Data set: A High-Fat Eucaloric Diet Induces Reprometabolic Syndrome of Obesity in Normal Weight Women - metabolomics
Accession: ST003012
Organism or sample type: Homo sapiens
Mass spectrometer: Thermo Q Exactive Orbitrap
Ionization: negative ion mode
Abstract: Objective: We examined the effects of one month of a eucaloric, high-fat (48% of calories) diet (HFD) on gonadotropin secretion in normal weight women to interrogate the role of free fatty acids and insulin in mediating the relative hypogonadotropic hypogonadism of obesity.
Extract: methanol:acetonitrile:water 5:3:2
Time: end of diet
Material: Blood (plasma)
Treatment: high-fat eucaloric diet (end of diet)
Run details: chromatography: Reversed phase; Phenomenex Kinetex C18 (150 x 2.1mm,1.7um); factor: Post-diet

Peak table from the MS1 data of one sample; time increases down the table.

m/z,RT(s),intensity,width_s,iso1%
211.919,74,1.6e4,18,-
237.007,74,1.6e4,10,-
176.949,74,1.1e4,16,-
188.006,74,1.0e4,7,-
198.901,74,9.7e3,11,-
161.099,74,9.1e3,5,-
114.038,74,2.4e4,30,-
93.027,74,1.9e4,30,-
113.988,74,1.2e4,3,-
133.024,74,9.2e3,5,-
169.908,75,2.9e4,40,-
107.049,75,2.0e4,16,-
236.971,75,1.4e4,41,-
203.001,75,1.2e4,5,-
311.014,75,8.8e3,9,-
96.983,77,3.5e4,43,-
94.982,77,2.8e4,23,-
83.026,77,1.8e4,18,-
172.965,77,1.2e4,8,-
85.998,77,1.2e4,34,-
78.965,77,1.1e4,10,-
112.026,77,1.0e4,17,-
139.014,78,2.8e4,39,-
292.892,78,1.5e4,34,-
92.964,78,1.3e4,32,-
155.056,78,8.8e3,5,-
196.910,78,8.5e3,8,-
258.922,78,8.5e3,3,-
161.099,78,8.4e3,4,-
123.030,78,1.6e4,37,-
149.936,78,1.5e4,34,-
149.060,78,1.5e4,17,-
75.018,78,9.4e3,6,-
200.952,78,9.0e3,7,-
125.023,78,8.5e3,6,-
200.067,78,8.4e3,4,-
152.915,79,9.3e3,5,-
197.067,80,8.2e3,5,-
310.902,80,2.7e4,36,-
210.913,80,9.8e3,10,-
